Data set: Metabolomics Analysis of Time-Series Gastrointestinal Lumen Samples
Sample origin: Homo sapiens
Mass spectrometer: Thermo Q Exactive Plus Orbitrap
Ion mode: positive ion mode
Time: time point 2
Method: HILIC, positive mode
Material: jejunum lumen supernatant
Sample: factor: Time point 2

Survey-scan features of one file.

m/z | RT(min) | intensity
66.1156 | 5.65 | 6.0e5
68.1297 | 5.65 | 4.3e5
86.1294 | 5.65 | 1.4e5
169.2575 | 5.66 | 1.7e6
146.9807 | 5.66 | 8.0e5
214.0338 | 5.67 | 6.5e5
84.1261 | 5.67 | 4.5e5
214.1092 | 5.67 | 2.9e5
514.3612 | 5.67 | 6.9e5
431.2664 | 5.67 | 5.1e5
536.3432 | 5.67 | 1.5e5
430.3650 | 5.69 | 1.5e5
213.2283 | 5.69 | 1.4e5
60.0447 | 5.69 | 9.9e5
61.0400 | 5.69 | 7.2e5
95.0494 | 5.69 | 5.1e5
214.1499 | 5.69 | 4.8e5
100.0775 | 5.69 | 1.5e5
279.1711 | 5.70 | 2.2e5
133.0723 | 5.71 | 1.8e6
171.0283 | 5.71 | 3.9e5
76.0759 | 5.71 | 2.2e5
90.0664 | 5.71 | 1.5e5
118.0865 | 5.72 | 7.0e5
178.1302 | 5.72 | 2.8e5
247.1445 | 5.72 | 2.1e5
78.0420 | 5.72 | 1.4e5
102.1280 | 5.72 | 1.2e6
214.0301 | 5.72 | 5.4e5
426.2396 | 5.73 | 1.5e5
60.0641 | 5.74 | 5.4e5
80.9480 | 5.74 | 2.0e5
88.1123 | 5.74 | 1.0e6
84.0810 | 5.75 | 7.1e5
101.0793 | 5.75 | 5.0e5
214.0365 | 5.75 | 3.5e5
455.1171 | 5.75 | 2.7e5
450.1615 | 5.75 | 1.9e5
78.0422 | 5.75 | 1.3e5
478.1931 | 5.76 | 3.0e5
198.1773 | 5.76 | 2.1e5
466.2939 | 5.77 | 3.7e5
275.1109 | 5.77 | 2.0e5
95.0493 | 5.77 | 4.3e5
254.2232 | 5.77 | 1.5e5
60.0447 | 5.78 | 1.1e6
214.1442 | 5.78 | 3.9e5
85.1324 | 5.78 | 1.4e6
279.1710 | 5.78 | 1.4e6
301.1530 | 5.78 | 2.4e5
60.0577 | 5.78 | 1.9e5
378.2397 | 5.78 | 1.5e5
118.0865 | 5.79 | 7.0e5
135.1019 | 5.79 | 6.1e5
102.1280 | 5.80 | 1.1e6
77.0386 | 5.80 | 1.9e6
103.9558 | 5.80 | 2.3e5
88.1123 | 5.80 | 1.0e6
100.0776 | 5.80 | 1.6e5
158.0304 | 5.80 | 1.6e5
119.0688 | 5.81 | 3.0e5
443.3237 | 5.81 | 2.2e5
102.1280 | 5.83 | 1.1e6
210.1243 | 5.83 | 4.2e5
124.0872 | 5.83 | 3.0e5
392.2555 | 5.83 | 2.7e5
214.1124 | 5.83 | 1.9e5
84.0809 | 5.84 | 6.4e5
77.0902 | 5.85 | 2.3e5
142.9966 | 5.85 | 1.4e5
102.1279 | 5.86 | 1.1e6
220.1197 | 5.86 | 1.0e6
509.2804 | 5.86 | 1.4e5
118.0865 | 5.87 | 8.5e5
488.2759 | 5.87 | 6.5e5
344.2552 | 5.87 | 4.2e5
510.2579 | 5.87 | 1.8e5
232.1548 | 5.87 | 4.5e5
74.0965 | 5.88 | 1.8e6
127.1233 | 5.88 | 1.5e6
84.0810 | 5.88 | 1.3e6
102.1279 | 5.88 | 1.0e6
417.2506 | 5.88 | 3.3e5
60.0577 | 5.88 | 1.4e5
214.0313 | 5.89 | 6.6e5
214.1515 | 5.90 | 2.9e5
77.0386 | 5.91 | 1.8e6
313.1554 | 5.91 | 1.0e6
142.0041 | 5.91 | 2.0e5
505.2417 | 5.91 | 1.5e5
74.0966 | 5.91 | 1.9e6
88.1123 | 5.91 | 9.4e5
335.1375 | 5.91 | 2.0e5
313.1039 | 5.91 | 2.0e5
214.0355 | 5.92 | 4.6e5
80.9480 | 5.92 | 2.3e5
60.0577 | 5.92 | 1.8e5
78.0421 | 5.93 | 1.5e5
60.0447 | 5.94 | 1.0e6
463.2926 | 5.94 | 1.4e5
118.0865 | 5.94 | 9.0e5
214.0311 | 5.94 | 5.7e5
214.1508 | 5.95 | 3.2e5
481.4006 | 5.95 | 1.9e5
344.2552 | 5.96 | 2.0e6
88.1122 | 5.96 | 8.2e5
366.2372 | 5.96 | 4.5e5
449.2769 | 5.97 | 3.8e5
376.2272 | 5.98 | 8.1e5
101.0792 | 5.98 | 5.0e5
398.2093 | 5.98 | 1.5e5
112.0507 | 5.98 | 5.1e5
88.1122 | 6.00 | 8.2e5
140.1555 | 6.00 | 2.8e5
274.0166 | 6.00 | 2.8e5
79.0214 | 6.00 | 2.7e5
362.2116 | 6.01 | 1.8e5
134.1178 | 6.01 | 1.6e5
214.0346 | 6.01 | 6.1e5
74.0601 | 6.01 | 2.8e5
77.0386 | 6.01 | 1.7e6
102.1279 | 6.01 | 1.1e6
118.0655 | 6.02 | 2.3e6
146.9807 | 6.02 | 7.0e5
74.0602 | 6.02 | 5.3e5
252.0345 | 6.02 | 3.4e5
129.0774 | 6.02 | 2.2e5
118.0864 | 6.03 | 8.9e5
366.2373 | 6.03 | 1.6e5
214.1450 | 6.04 | 5.4e5
214.0676 | 6.04 | 1.5e5
77.0386 | 6.04 | 1.9e6
220.1197 | 6.04 | 1.7e6
61.0400 | 6.05 | 3.9e5
74.0966 | 6.06 | 2.2e6
102.1279 | 6.06 | 9.8e5
376.2237 | 6.06 | 1.9e5
477.3082 | 6.06 | 3.2e5
124.0872 | 6.06 | 2.1e5
113.0712 | 6.07 | 1.4e5
60.0641 | 6.07 | 4.5e5
133.0802 | 6.07 | 1.5e5
140.0709 | 6.07 | 1.4e5
74.0966 | 6.08 | 2.1e6
60.0447 | 6.08 | 8.8e5
401.2768 | 6.08 | 2.8e5
119.0688 | 6.08 | 2.7e5
79.0214 | 6.10 | 3.6e5
88.1123 | 6.10 | 7.7e5
430.2322 | 6.10 | 5.8e5
476.2192 | 6.10 | 3.2e5
446.2064 | 6.10 | 1.5e5
342.2397 | 6.11 | 4.1e5
378.2396 | 6.11 | 1.8e6
400.2216 | 6.11 | 3.9e5
141.9589 | 6.11 | 1.5e5
102.1280 | 6.12 | 9.3e5
116.1072 | 6.12 | 1.4e5
60.0447 | 6.13 | 8.3e5
376.2273 | 6.13 | 3.7e5
79.0214 | 6.13 | 3.1e5
139.1233 | 6.15 | 4.4e5
520.3142 | 6.15 | 2.5e5
113.1075 | 6.15 | 3.8e5
161.0924 | 6.15 | 1.5e5
77.0386 | 6.16 | 1.9e6
61.0399 | 6.16 | 3.2e5
318.1819 | 6.16 | 2.1e5
60.0577 | 6.16 | 1.6e5
83.0605 | 6.17 | 2.3e6
214.1478 | 6.17 | 6.8e5
142.0041 | 6.17 | 1.8e5
158.0303 | 6.17 | 1.6e5
84.0810 | 6.17 | 3.3e5
126.0665 | 6.17 | 1.4e5
60.0641 | 6.17 | 4.7e5
60.0447 | 6.19 | 8.8e5
479.2874 | 6.19 | 1.4e5
60.0640 | 6.19 | 5.0e5
196.1799 | 6.19 | 1.3e5
102.1279 | 6.20 | 8.6e5
353.0964 | 6.20 | 3.3e5
331.1142 | 6.20 | 2.9e5
376.1726 | 6.20 | 2.4e5
369.0704 | 6.20 | 1.5e5
83.0605 | 6.21 | 2.1e6
214.0357 | 6.21 | 4.6e5
379.2430 | 6.21 | 2.0e5
267.1685 | 6.22 | 3.6e5
115.1232 | 6.22 | 2.9e5
400.2217 | 6.22 | 2.4e5
265.1778 | 6.23 | 7.8e5
88.1123 | 6.23 | 7.3e5
160.0972 | 6.24 | 9.3e5
60.0447 | 6.24 | 8.7e5
214.1450 | 6.24 | 5.3e5
140.0709 | 6.26 | 4.0e5
83.0605 | 6.26 | 1.9e6
139.1233 | 6.27 | 5.3e5
113.1075 | 6.27 | 4.7e5
